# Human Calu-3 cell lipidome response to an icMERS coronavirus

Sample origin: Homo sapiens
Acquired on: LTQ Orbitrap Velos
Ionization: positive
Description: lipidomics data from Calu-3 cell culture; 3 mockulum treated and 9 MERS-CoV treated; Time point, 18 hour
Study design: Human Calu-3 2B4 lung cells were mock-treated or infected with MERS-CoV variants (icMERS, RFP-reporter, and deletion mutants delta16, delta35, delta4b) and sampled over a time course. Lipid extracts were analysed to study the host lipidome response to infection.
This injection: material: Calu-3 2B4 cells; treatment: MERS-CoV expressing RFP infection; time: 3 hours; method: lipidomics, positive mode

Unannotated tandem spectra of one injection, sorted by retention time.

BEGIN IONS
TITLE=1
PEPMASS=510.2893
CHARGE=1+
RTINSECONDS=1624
449.3116 999
492.4810 118
167.9220 116
450.3810 104
493.4471 68
452.4603 37
425.2684 34
491.5181 31
426.2768 24
467.1629 23
END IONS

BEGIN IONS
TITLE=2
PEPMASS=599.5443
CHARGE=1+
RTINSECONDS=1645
582.4785 999
581.5022 963
539.4877 588
515.1108 442
590.9252 431
543.2061 347
541.3951 297
514.0966 261
511.3528 221
312.3468 216
501.5059 206
557.9031 204
583.6544 193
311.3791 192
502.4521 188
318.1113 173
355.2170 168
536.9700 166
341.4019 153
220.1278 145
411.4109 137
413.1494 127
END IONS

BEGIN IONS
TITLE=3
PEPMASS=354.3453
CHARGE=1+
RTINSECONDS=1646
103.0555 999
336.3433 800
337.2965 586
354.3436 453
175.0316 372
319.3784 190
312.2321 80
267.1114 78
309.3648 73
294.2030 58
318.3033 57
97.1115 55
282.3005 48
324.4023 46
212.2274 44
264.2397 43
298.2806 42
338.3260 40
301.3166 40
263.3203 37
269.1136 37
270.0129 36
END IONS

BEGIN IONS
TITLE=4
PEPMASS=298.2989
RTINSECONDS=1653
281.2655 999
263.2463 490
280.2847 116
262.2599 60
261.2272 57
242.2134 29
END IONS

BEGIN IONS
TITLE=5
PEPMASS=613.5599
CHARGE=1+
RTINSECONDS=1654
596.5066 999
595.5185 227
502.4752 170
553.0751 139
358.2326 116
597.5645 115
529.1343 107
475.5591 85
571.4424 82
555.6303 76
554.2206 75
318.2295 70
461.5422 60
357.0769 56
528.1674 55
356.1329 51
557.3922 50
569.4534 45
605.5756 45
348.0048 43
425.2873 41
442.4860 41
END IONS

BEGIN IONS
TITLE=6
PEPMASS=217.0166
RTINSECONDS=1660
157.0067 999
173.0949 818
199.1282 770
155.0573 563
174.9476 318
161.1573 174
111.1125 140
175.9716 138
133.0854 99
158.0320 97
129.0554 95
115.1352 63
134.9168 63
114.0457 60
171.1055 55
189.1294 44
185.1451 36
119.0872 36
147.0394 34
162.1645 33
200.2206 32
99.0622 26
END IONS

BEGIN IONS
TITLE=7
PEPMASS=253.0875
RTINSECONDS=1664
235.1838 999
195.0752 671
211.0532 495
193.0022 459
196.1335 285
236.1874 228
59.0389 217
217.1220 126
207.1995 112
178.2021 74
218.0165 71
138.1283 55
151.0882 54
225.0892 53
129.0609 52
194.2451 51
175.1086 47
189.1996 39
155.1298 37
121.1359 33
137.1633 32
164.9860 30
END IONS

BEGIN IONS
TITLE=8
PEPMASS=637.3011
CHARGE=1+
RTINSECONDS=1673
581.2401 999
637.3013 656
525.1775 363
393.0850 178
337.0227 49
469.1162 48
449.1468 33
353.1851 27
END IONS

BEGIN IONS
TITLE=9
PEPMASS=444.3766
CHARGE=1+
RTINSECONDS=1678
311.2934 999
300.3263 516
128.9534 427
325.3089 356
426.4274 263
109.1005 144
435.2097 122
137.0113 119
367.4438 110
416.1519 103
97.8578 103
281.7070 101
307.9675 100
190.2233 96
END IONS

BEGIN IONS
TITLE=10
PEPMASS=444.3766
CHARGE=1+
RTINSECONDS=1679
444.3813 999
426.4705 528
311.3593 408
427.3966 285
325.3752 226
384.3508 144
386.1496 108
409.0041 106
388.3226 102
360.0858 84
359.2567 77
304.3022 57
429.0707 50
381.4125 50
204.9833 48
400.2706 43
197.1576 43
402.2910 41
399.4879 40
175.1538 37
401.0704 34
353.3719 34
END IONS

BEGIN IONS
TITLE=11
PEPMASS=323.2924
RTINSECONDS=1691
323.2893 999
113.0593 648
137.1320 647
123.1163 604
305.2825 592
109.1007 579
277.2881 453
151.1475 437
95.0848 350
155.1061 334
165.1633 283
137.0956 259
141.0908 259
183.1370 252
127.0749 243
123.0801 238
151.1113 225
111.1162 225
193.1945 214
197.1529 212
179.1425 203
97.1006 201
END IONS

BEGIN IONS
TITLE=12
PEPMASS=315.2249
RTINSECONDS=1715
297.2673 999
117.0659 182
279.2473 82
298.1614 80
269.2551 79
259.0870 76
111.1126 73
185.1360 72
187.0624 67
255.1828 67
213.1268 63
287.2542 56
283.2239 51
193.2403 45
257.2141 44
121.0637 43
199.1557 40
237.1555 39
183.1200 36
189.1865 34
175.0065 34
227.0541 33
END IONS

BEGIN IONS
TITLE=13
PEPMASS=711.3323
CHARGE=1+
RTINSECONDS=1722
653.3210 999
693.5959 153
694.5318 118
651.3996 106
667.3160 103
702.4335 93
692.6656 92
369.3190 87
655.4960 78
613.2826 78
675.5554 73
596.5667 57
654.6022 56
627.2222 56
626.2268 50
676.5817 49
385.3270 48
635.5573 48
447.2792 46
511.4470 43
684.6761 37
591.6049 36
END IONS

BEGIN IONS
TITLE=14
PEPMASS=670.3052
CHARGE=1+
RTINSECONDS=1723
653.4758 999
652.7239 158
614.2974 88
585.3710 63
612.4784 54
613.2153 40
654.5978 31
634.6039 28
611.1217 26
END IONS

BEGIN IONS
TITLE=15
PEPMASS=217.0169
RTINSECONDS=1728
157.1477 999
173.0725 587
155.0803 557
199.1452 525
175.1561 127
175.9846 118
158.0817 95
129.0624 76
111.0497 68
155.9635 63
193.9728 62
189.1477 61
171.1576 54
114.9932 46
147.0390 43
161.1781 40
159.0874 38
114.1340 37
133.0645 31
143.1251 29
181.1629 22
END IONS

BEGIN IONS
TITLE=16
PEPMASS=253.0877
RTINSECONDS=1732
235.1095 999
210.9664 635
194.9837 559
192.9460 398
196.1062 319
58.9975 284
217.1458 199
236.1955 137
175.0845 76
137.0849 75
207.0949 71
138.1147 69
169.0683 54
177.0056 52
218.1236 52
197.2302 51
111.1096 46
97.1112 45
234.2283 42
153.0873 41
225.0811 39
189.0433 38
END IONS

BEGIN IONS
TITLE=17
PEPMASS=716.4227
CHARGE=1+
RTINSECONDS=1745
191.1425 999
207.1370 444
184.0725 398
151.0748 390
135.0798 109
128.9533 80
149.0952 71
179.1434 54
189.1245 52
241.8912 51
620.0717 47
376.4289 44
156.8013 43
291.9626 42
341.7634 41
95.1266 41
98.9303 39
281.7106 38
END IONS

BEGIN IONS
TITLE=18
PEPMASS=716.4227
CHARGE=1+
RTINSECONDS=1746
410.1564 999
207.0278 548
548.1846 427
660.3831 267
191.1194 126
604.3277 121
508.3077 99
697.8008 86
285.1412 81
699.6073 80
698.6069 58
658.8435 46
546.3560 45
510.3309 43
659.7698 41
179.0181 38
184.0755 37
657.7705 35
603.5159 34
150.9950 32
466.2503 32
631.1717 31
END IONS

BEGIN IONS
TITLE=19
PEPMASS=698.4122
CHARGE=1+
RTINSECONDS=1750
642.3979 999
508.3303 317
452.2602 220
586.4516 83
681.5822 58
600.6223 52
191.0868 44
643.3409 35
680.4853 33
END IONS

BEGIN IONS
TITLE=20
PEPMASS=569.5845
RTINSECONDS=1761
285.2971 999
284.2937 558
286.3003 538
128.9532 53
164.9204 52
474.5537 24
164.0763 22
157.1225 22
297.9836 21
END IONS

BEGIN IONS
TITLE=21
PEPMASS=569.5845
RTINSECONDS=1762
285.2969 999
286.2823 533
284.3223 504
END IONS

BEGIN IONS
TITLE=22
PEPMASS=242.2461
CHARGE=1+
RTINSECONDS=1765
225.1709 999
224.1768 773
128.0625 184
207.1952 170
183.9867 161
200.1234 132
172.0766 98
102.0849 97
201.0132 82
158.0818 73
186.1588 72
94.0977 70
149.1470 64
179.0676 61
142.1806 61
88.0665 55
196.0371 53
182.9876 50
139.1281 47
208.2611 44
223.2392 43
107.0645 43
END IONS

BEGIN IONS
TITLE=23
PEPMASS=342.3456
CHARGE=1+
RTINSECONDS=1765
324.3249 999
282.3145 829
300.3249 74
325.9863 54
314.3378 49
128.9529 46
324.2202 39
92.0973 32
127.9865 32
99.9825 31
223.8048 31
91.9809 31
179.9458 30
228.1767 29
90.8588 29
101.9453 27
END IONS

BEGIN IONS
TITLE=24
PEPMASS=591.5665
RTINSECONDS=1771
307.2524 999
308.2422 540
591.5696 509
306.2443 456
573.4231 306
574.4146 292
531.4567 76
533.4790 65
532.5854 56
545.6780 40
517.5608 39
510.2548 38
529.1969 29
493.3840 28
575.4796 27
547.3792 25
555.4496 24
242.2234 24
503.4011 24
568.9575 23
534.4381 23
405.3303 22
END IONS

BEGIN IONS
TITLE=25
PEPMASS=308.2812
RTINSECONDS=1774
290.1743 999
185.8687 330
247.2301 312
END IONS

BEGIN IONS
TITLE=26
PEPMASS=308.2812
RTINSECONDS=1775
291.2404 999
273.2622 470
290.2377 361
249.2703 63
248.1291 62
198.2161 57
252.2171 52
196.2025 42
184.2199 40
123.0643 37
267.0050 36
245.2568 35
226.2845 35
164.1205 32
251.2102 32
262.1077 29
247.2188 28
175.1767 27
109.1261 27
139.0361 27
179.0323 27
170.1203 25
END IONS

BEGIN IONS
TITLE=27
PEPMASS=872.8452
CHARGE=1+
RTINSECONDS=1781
687.7184 999
854.6675 498
855.6049 470
771.5842 372
589.5595 266
812.8260 260
829.1128 226
788.4164 222
814.1240 221
588.5657 175
815.2656 152
785.5674 116
607.6245 113
787.6629 110
590.7018 106
772.5927 91
851.0216 86
730.4197 84
841.8004 79
791.4196 79
739.6826 70
737.4877 66
END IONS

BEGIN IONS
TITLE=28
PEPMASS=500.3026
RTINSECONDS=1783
216.9972 999
483.4842 580
482.3543 362
415.1747 227
442.5125 150
444.4633 148
440.4101 127
217.9037 82
491.6798 67
441.7124 65
426.4423 60
443.7263 59
383.2058 57
416.3608 44
457.2814 43
306.2472 40
329.2514 39
464.3472 38
330.2679 38
328.2724 37
492.5237 37
458.1981 35
END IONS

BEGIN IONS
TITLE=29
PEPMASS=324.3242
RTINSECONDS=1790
307.3282 999
247.2263 467
265.2374 448
268.3234 412
240.2983 321
184.2090 244
289.2511 202
170.1305 198
142.1405 151
269.3394 149
267.2455 133
264.1342 127
151.0545 114
225.2174 110
239.0712 108
266.1847 103
97.1280 101
109.0736 90
121.0467 89
223.1689 86
135.0109 86
206.8420 79
END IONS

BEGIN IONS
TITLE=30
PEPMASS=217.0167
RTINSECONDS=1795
157.0210 999
173.0121 774
199.0446 493
155.0820 383
175.9611 232
158.1056 99
174.9630 89
121.1458 80
111.0686 77
161.1214 66
147.0227 57
128.9759 56
143.1203 51
156.0931 48
133.1280 44
199.9417 44
124.9958 43
114.1309 39
189.1697 36
85.1178 34
174.0971 22
89.0187 22
END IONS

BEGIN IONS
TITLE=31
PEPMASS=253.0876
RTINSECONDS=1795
168.9836 999
196.1689 964
108.9260 391
116.9679 252
236.1986 245
98.0959 184
195.0356 136
235.1669 136
132.9625 134
235.2201 129
138.1267 118
211.0293 113
193.0026 107
139.1122 87
208.8433 75
139.0795 69
END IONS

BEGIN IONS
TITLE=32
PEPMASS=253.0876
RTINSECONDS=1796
235.1537 999
211.0964 679
195.0727 612
193.0100 396
59.0665 260
196.1621 235
236.2422 203
217.1210 165
207.2236 163
197.1254 90
168.9090 71
95.0670 69
175.0167 66
151.0814 61
111.1369 50
183.1966 37
137.1645 36
189.1796 35
165.1740 35
149.0860 34
176.0456 33
135.1800 31
END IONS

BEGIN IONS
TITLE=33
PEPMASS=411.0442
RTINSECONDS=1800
216.9810 999
338.4019 480
393.3592 385
392.4563 192
339.3612 142
320.3301 118
337.3271 113
356.3874 108
326.2163 73
394.4176 69
321.3466 56
351.2946 52
329.3016 50
350.3614 45
353.2421 37
319.3892 35
301.1996 30
365.2845 30
333.3081 30
369.3080 29
298.2650 27
376.6821 26
END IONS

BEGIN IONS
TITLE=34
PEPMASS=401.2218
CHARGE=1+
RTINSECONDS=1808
345.1970 999
383.3751 289
346.1902 136
384.3606 103
355.4228 80
311.3142 77
365.4032 66
289.1463 60
343.1268 45
312.3758 43
393.0186 28
193.1408 23
316.0260 23
341.2883 21
END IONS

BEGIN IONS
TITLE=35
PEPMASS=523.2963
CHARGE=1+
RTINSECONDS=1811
401.1796 999
325.1255 521
116.9633 182
221.0380 153
193.0898 104
505.5087 91
309.1127 85
445.3294 38
247.1598 31
297.0555 29
463.3586 26
114.9562 26
233.1523 22
506.4392 21
END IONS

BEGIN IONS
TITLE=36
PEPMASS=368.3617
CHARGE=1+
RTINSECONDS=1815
340.3706 999
350.3861 850
351.2479 272
309.3289 172
319.3539 122
308.3009 107
286.9658 105
326.2552 94
327.2206 91
341.3322 73
333.2412 62
256.3044 60
322.3291 59
324.2230 58
284.0401 56
311.1886 55
282.9881 54
295.1922 49
294.1924 46
278.3196 46
177.1332 45
332.1952 45
END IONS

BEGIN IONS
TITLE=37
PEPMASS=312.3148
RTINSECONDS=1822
295.3257 999
294.3314 795
277.3178 526
276.2999 434
275.3100 62
213.2192 46
227.2118 44
241.2741 39
199.1878 35
255.2986 33
171.1708 33
111.0493 33
242.2906 30
150.1063 30
178.1682 29
164.1303 29
185.1584 29
228.2398 25
256.2441 25
170.1514 25
179.2280 24
114.0408 24
END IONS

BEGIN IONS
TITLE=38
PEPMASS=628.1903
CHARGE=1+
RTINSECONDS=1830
371.1087 999
223.0271 474
445.1905 450
593.0483 435
610.4897 239
355.0569 235
611.4305 228
569.3584 173
207.0848 122
543.2047 111
609.7235 88
540.4932 80
585.1379 69
439.4625 66
372.1936 62
572.4111 58
453.2003 52
389.1291 51
568.4608 51
570.0305 46
554.4559 46
567.5782 46
END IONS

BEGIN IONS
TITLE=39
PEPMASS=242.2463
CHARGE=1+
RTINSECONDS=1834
225.0714 999
224.1836 926
88.0660 248
200.0742 216
207.2002 168
168.1722 167
183.1276 155
201.0541 128
197.1284 118
184.1658 107
128.1367 106
101.9359 103
205.1991 73
113.0856 67
135.0535 58
169.1008 54
139.0320 51
153.0882 49
98.0928 32
156.2007 32
181.1278 31
158.1946 31
END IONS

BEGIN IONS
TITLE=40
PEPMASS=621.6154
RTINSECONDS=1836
311.2961 999
312.3105 506
310.3067 446
294.3616 47
293.3237 36
604.5517 34
603.5156 32
295.2183 22
276.3455 20
END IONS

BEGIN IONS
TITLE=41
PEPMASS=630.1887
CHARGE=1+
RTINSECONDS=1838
373.2075 999
612.6614 951
446.8655 816
611.7501 676
613.4652 667
545.0494 648
570.6404 637
223.1222 600
543.4917 486
595.3951 464
371.1771 416
569.8486 384
372.2022 331
585.5009 324
572.4763 323
357.2172 211
584.5616 199
620.8311 193
345.3761 192
588.2228 188
546.0485 183
333.3607 179
END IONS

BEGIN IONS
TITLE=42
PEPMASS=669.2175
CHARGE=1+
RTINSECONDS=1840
651.3715 999
652.3137 928
611.5424 739
585.0653 689
609.5107 686
295.3376 659
584.2112 466
613.5220 350
627.5728 336
329.2086 312
339.8967 309
631.7664 304
633.1521 297
567.5118 294
650.5472 290
640.8771 260
475.0996 253
346.3527 252
649.7726 250
322.2630 249
607.0452 248
595.4437 240
END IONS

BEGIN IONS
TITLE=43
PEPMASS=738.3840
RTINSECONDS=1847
695.5179 999
548.3032 598
694.8374 201
720.5363 152
653.1490 86
701.3744 44
429.2511 43
680.5825 42
682.5150 41
693.7130 41
721.5455 38
678.1331 36
696.4835 35
455.2426 34
649.6986 32
702.4314 31
640.5186 27
679.5436 26
688.8804 24
723.4937 23
546.2271 22
480.3952 22
END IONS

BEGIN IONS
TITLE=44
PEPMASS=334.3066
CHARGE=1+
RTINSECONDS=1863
317.3535 999
299.2610 474
316.2803 289
264.1951 112
123.0456 81
193.2447 80
274.7325 76
278.2919 72
250.1592 58
198.1845 55
289.2761 54
165.1057 53
276.1039 50
190.0692 50
288.2313 47
217.0945 43
109.1266 43
210.1405 42
274.0719 39
137.1570 37
232.1757 35
151.0348 34
END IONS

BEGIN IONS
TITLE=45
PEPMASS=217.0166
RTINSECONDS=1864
157.0108 999
155.0157 740
172.9859 695
199.0071 597
175.9606 279
175.0882 160
128.9442 104
147.0336 84
114.1003 81
161.0963 71
189.0843 66
119.1562 61
182.0134 45
173.8181 42
159.1237 41
200.1569 40
115.0815 38
83.0219 35
129.9165 35
156.0251 31
70.9732 28
157.9950 27
END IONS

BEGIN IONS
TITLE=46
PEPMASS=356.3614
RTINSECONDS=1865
268.0517 999
338.3880 643
339.2439 504
267.0707 342
268.9647 326
296.2660 207
310.2612 112
211.1582 94
312.3436 86
315.2469 84
314.2983 82
298.2015 80
320.2260 79
274.9074 75
286.1214 74
285.0567 74
328.3063 74
341.1930 68
180.1441 67
287.0226 60
340.0317 59
240.2155 56
END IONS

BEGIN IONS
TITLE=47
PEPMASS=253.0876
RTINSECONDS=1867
235.1800 999
195.0352 784
211.0255 703
192.9295 367
236.2486 332
59.0178 308
196.1492 238
217.1995 168
151.0899 125
207.2227 103
176.9563 101
197.1956 80
138.1417 67
225.2196 58
137.0930 44
119.0420 41
169.0548 38
179.1025 37
124.0964 35
114.0841 34
234.2438 31
208.0914 29
END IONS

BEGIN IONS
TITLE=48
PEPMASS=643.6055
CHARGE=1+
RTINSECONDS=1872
643.6009 999
625.4457 278
583.4397 194
626.5057 194
585.5342 153
559.3107 135
584.5750 128
599.9484 110
531.3474 105
634.9971 89
580.0044 71
296.1143 63
503.6037 61
525.3417 60
482.3434 60
514.2786 58
614.3192 58
484.9840 58
556.5436 57
607.5234 57
572.2458 51
549.5138 51
END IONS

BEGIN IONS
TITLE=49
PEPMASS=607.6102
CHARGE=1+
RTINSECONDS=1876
310.3291 999
298.2787 583
591.4066 436
323.2540 422
589.4553 413
551.4575 359
590.4681 334
413.3870 265
549.4417 205
547.2516 163
522.2601 105
552.3919 103
599.0772 90
548.2362 75
216.9687 67
296.2773 63
571.7557 62
423.5138 58
572.6047 56
550.2530 50
341.2075 49
523.3760 49
END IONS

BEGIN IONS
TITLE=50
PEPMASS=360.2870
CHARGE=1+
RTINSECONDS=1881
314.3415 999
343.2711 995
342.2971 571
293.3531 299
311.3691 290
201.1552 166
159.1324 158
175.1681 153
250.2609 151
269.3017 138
276.2351 123
215.2007 123
121.1101 118
163.1355 117
211.0722 108
259.2269 106
147.0463 103
131.0154 102
229.1682 101
249.2136 100
187.0954 98
134.9990 98
END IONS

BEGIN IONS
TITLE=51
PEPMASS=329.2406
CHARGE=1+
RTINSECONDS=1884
311.1252 999
252.9963 847
255.1414 371
298.3200 353
251.0215 239
183.1296 117
137.0475 103
271.1866 100
195.1664 81
197.1270 80
312.2256 72
177.0325 72
269.1778 65
174.8912 64
189.1801 63
258.2707 58
161.1899 57
245.2047 55
273.3140 51
275.2774 44
283.2470 44
293.0428 42
END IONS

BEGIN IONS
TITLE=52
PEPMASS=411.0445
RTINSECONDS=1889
216.9694 999
329.2773 507
393.2761 134
392.3360 58
351.2043 42
350.3343 22
END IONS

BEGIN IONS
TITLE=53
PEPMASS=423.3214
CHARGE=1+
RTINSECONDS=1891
405.3257 999
382.2553 226
363.3277 199
406.3531 160
351.3085 107
404.4699 99
333.2874 94
387.4059 89
414.7743 73
361.2936 70
365.2711 66
359.3774 43
377.3446 39
319.3438 39
335.3301 39
281.1556 37
239.1719 37
297.2380 32
123.0343 28
369.1793 28
367.2034 28
267.1287 27
END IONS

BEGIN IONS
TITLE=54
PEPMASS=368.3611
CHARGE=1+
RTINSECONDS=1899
297.1697 999
350.3255 812
351.2646 659
340.3576 201
315.2705 127
309.2823 57
324.3242 57
294.1923 48
308.3076 47
327.0620 34
279.2964 33
322.2134 31
332.3349 30
307.3313 28
297.9055 28
310.2261 27
311.1834 27
333.3210 26
281.0998 25
326.2634 25
295.1751 21
END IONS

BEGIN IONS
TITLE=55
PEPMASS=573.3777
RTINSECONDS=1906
555.4868 999
515.4573 422
513.3215 383
556.4276 367
554.6661 187
514.3002 157
379.4018 121
499.4779 112
488.2864 112
557.4429 102
231.1697 90
511.3785 89
531.4877 89
497.4190 83
251.1794 74
427.4364 74
564.9943 70
267.1152 66
216.9774 64
307.2404 64
311.2494 63
369.3871 62
END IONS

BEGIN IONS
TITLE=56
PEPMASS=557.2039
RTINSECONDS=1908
540.0714 999
357.3108 201
472.1896 148
183.0450 134
339.9333 122
538.6794 63
522.4941 43
499.4089 42
497.4077 37
250.9876 29
521.2786 25
END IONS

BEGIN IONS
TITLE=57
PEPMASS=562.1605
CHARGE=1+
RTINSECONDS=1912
361.2839 999
562.1646 245
362.2869 218
334.2329 199
194.1137 108
296.9491 104
100.1110 89
270.2453 83
104.1059 73
306.9440 70
223.2154 58
134.8296 57
543.3522 53
END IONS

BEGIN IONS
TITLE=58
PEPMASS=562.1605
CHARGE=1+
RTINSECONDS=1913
544.4973 999
361.2986 913
543.5931 529
362.2772 266
517.4612 263
545.5035 256
501.6804 227
516.4203 198
502.5163 162
421.3680 152
334.2826 145
504.4689 133
526.9335 118
369.2683 100
499.5624 94
473.1714 73
468.1400 71
487.5067 69
270.2740 67
474.5615 64
503.4345 64
553.6505 63
END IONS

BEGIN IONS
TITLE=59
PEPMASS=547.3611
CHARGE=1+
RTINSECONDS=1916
529.4630 999
530.4717 658
487.3907 346
489.2762 297
503.4110 173
262.7836 155
511.5558 150
505.3775 121
461.4106 110
488.4822 102
164.8894 100
240.8680 97
531.3334 96
473.4145 88
448.9013 83
459.4281 79
451.1079 76
538.7209 72
375.3793 71
263.9042 63
319.2264 62
528.4445 58
END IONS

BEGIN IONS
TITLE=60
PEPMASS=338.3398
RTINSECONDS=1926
338.3444 999
321.3548 247
303.3093 162
320.3049 158
282.2655 116
247.2051 108
184.1221 100
268.3073 91
226.1771 86
254.2362 82
198.1176 82
156.1023 78
74.0496 75
170.1031 74
240.2263 63
265.2823 59
212.2399 46
302.3368 31
141.9887 29
110.9938 27
149.1370 26
278.1873 25
END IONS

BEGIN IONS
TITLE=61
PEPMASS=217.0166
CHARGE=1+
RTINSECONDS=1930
157.0347 999
173.0506 593
199.0978 472
155.0436 416
175.8837 239
175.0567 198
129.0376 104
199.9778 67
110.9940 64
159.0902 53
147.1820 49
158.0031 49
198.2088 39
121.1441 38
115.0328 32
105.0834 32
129.9213 28
189.0937 25
135.0815 23
171.0137 22
113.9546 22
END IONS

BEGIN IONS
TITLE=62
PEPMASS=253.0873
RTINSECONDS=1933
235.1279 999
194.9813 860
210.9650 816
192.9381 438
236.1704 280
196.2163 229
138.0007 129
217.1483 126
207.1497 104
175.0565 92
111.1298 63
151.1408 61
178.1331 54
197.0698 51
165.1278 47
167.0195 41
155.0634 41
179.1180 39
168.9583 37
218.2407 33
113.0075 33
133.0651 32
END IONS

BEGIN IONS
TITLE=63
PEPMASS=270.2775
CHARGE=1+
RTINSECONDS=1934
253.1661 999
270.2812 452
252.2580 284
210.1188 197
235.1826 174
207.0405 152
144.0949 95
184.9439 91
234.1174 73
186.8651 57
168.0745 54
137.0998 52
83.0608 51
228.1261 48
165.1039 45
138.1484 44
196.0882 39
227.0783 37
236.2302 37
170.0982 36
224.2022 34
187.9128 31
END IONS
